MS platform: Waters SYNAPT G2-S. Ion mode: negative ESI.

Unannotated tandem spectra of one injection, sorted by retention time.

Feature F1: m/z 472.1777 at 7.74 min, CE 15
strong (>30%): 404.191 405.193
medium (5-30%): 115.004 123.079 201.125 224.131 272.829 279.100 306.718 434.922

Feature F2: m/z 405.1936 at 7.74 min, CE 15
strong (>30%): 405.194
medium (5-30%): 97.860 128.034 201.079 224.130 226.145 228.032 275.769 278.834 281.811

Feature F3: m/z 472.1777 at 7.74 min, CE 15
strong (>30%): 404.190
medium (5-30%): 224.126 306.133 405.190 426.172
weak (<5%): 138.017 225.135 337.005 404.469 427.179

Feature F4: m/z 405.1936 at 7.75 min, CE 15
strong (>30%): 405.194
medium (5-30%): 202.108 224.128 295.157 307.175 330.895 361.147 386.178 387.181 396.385

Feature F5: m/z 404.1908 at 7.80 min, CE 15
strong (>30%): 74.024 108.020 194.935 200.965 201.117 228.029 339.103 341.801 386.174 404.191

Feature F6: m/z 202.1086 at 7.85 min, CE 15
strong (>30%): 51.953 80.995 100.020 105.929 111.949 119.947 124.000 136.970 138.944 139.817

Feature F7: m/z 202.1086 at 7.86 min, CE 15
strong (>30%): 85.065 130.064 130.069 142.067 142.085 147.892 166.865

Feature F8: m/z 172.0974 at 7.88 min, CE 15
strong (>30%): 55.246

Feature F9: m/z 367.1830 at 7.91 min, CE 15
strong (>30%): 132.928 172.097 256.050
medium (5-30%): 130.966 153.092 179.945 182.865 224.931 256.128 259.911

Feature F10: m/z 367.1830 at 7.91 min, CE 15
strong (>30%): 74.025 132.046 172.100
medium (5-30%): 132.060 149.910 158.924 172.094 178.918 183.881 256.055

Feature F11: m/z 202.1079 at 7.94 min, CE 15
strong (>30%): 77.020 83.987 103.057 130.007 137.021 137.993 143.109 159.042 168.877 175.125

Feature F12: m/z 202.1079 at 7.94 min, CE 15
strong (>30%): 131.068 142.067 147.045 147.891 149.073 190.078
medium (5-30%): 158.061

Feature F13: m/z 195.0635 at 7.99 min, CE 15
strong (>30%): 53.933 53.942 57.042 65.098 70.980 98.113 100.106 117.096 149.061 169.956

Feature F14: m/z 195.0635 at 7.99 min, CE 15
strong (>30%): 51.978 104.928 132.902 167.069 195.062

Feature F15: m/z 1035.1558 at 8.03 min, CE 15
strong (>30%): 1035.155
medium (5-30%): 77.952 244.183 992.147 1020.153 1022.817 1023.161 1028.483 1028.824 1029.818

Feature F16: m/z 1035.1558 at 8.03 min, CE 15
strong (>30%): 1035.155
medium (5-30%): 149.031 488.269 641.802 759.690 800.769 1022.814 1028.814 1029.485 1029.813

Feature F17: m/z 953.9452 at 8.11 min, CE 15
strong (>30%): 953.945
medium (5-30%): 922.459 935.422 935.941 936.943 939.406 944.440 944.942 945.447 945.944

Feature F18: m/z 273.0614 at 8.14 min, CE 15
strong (>30%): 50.922 75.947 78.062 126.148 134.956 144.833 166.868 233.283 235.106 255.052

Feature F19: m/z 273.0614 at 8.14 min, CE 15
strong (>30%): 70.060 134.960 191.051 226.879 237.044 238.042 239.035 255.052
medium (5-30%): 120.942 152.968

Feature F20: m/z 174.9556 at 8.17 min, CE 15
strong (>30%): 52.016 57.894 75.094 84.967 95.952 123.990 148.969 153.894 159.947 171.884

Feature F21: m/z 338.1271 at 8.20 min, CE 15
strong (>30%): 124.009 127.882 182.011 301.849 338.125
medium (5-30%): 111.941 188.035 321.888 327.959 338.132

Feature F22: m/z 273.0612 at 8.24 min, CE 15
strong (>30%): 66.057 118.963 134.955 135.956 152.970 153.966 207.014 238.040 255.043 255.051

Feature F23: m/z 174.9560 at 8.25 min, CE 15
strong (>30%): 50.576 90.406 127.259 159.895

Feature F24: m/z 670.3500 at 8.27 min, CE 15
strong (>30%): 670.352
medium (5-30%): 347.019 372.165 499.291
weak (<5%): 198.944 201.099 296.116 327.236 338.051 401.880

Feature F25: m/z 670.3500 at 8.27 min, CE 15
strong (>30%): 670.348
medium (5-30%): 201.121 328.902 371.226 528.308
weak (<5%): 130.063 194.907 201.126 279.310 542.381

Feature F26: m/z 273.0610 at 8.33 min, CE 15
strong (>30%): 134.956 158.061 237.040 255.054 255.123
medium (5-30%): 115.053 118.962 121.943 142.065 152.968

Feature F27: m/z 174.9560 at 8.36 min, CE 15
strong (>30%): 98.913 130.968 169.115

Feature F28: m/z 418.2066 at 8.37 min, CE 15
strong (>30%): 418.205
medium (5-30%): 110.071 124.971 149.832 195.213 325.329 351.211 357.364 368.359 374.778

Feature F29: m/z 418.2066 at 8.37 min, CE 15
strong (>30%): 418.203
medium (5-30%): 74.024 158.142 197.922 214.932 240.167 259.146 268.056 283.051 302.109

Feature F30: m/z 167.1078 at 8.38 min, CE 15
strong (>30%): 148.896 150.896 167.106

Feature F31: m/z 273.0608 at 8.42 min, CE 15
strong (>30%): 100.955 135.956 152.971 175.057 186.057 237.041 255.049
medium (5-30%): 227.878 238.038 257.053

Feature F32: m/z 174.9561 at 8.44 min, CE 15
strong (>30%): 62.857 73.300 80.053 107.271 141.335 149.795 172.560

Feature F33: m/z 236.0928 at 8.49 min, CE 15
strong (>30%): 56.038 64.009 84.983 98.103 108.101 121.911 135.030 136.002 139.827 178.105

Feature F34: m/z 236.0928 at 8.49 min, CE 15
strong (>30%): 79.957 126.064 132.905 146.924 160.893 220.859

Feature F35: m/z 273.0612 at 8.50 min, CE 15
strong (>30%): 94.981 116.060 118.962 120.150 131.151 134.938 134.958 142.976 167.800 183.791

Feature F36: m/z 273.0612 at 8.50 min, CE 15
strong (>30%): 77.097 134.958 255.055 255.218 256.054 257.046
medium (5-30%): 170.075 192.956 237.044 239.018

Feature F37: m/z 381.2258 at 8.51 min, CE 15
strong (>30%): 381.227
medium (5-30%): 106.042 109.067 128.088 143.879 187.957 229.867 300.122 315.191 346.030

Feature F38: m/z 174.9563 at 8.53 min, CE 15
strong (>30%): 86.979

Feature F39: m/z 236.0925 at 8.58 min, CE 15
strong (>30%): 51.058 57.945 75.886 76.059 83.952 117.974 164.896 186.055 199.889 224.059

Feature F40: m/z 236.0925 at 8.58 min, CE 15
strong (>30%): 147.050 150.194 159.891 159.899 181.074 217.089 221.863
medium (5-30%): 101.943 146.900 147.042

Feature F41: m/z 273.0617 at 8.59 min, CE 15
strong (>30%): 134.957 255.050
medium (5-30%): 101.940 120.942 135.959 143.888 237.038 240.026 257.053 258.030
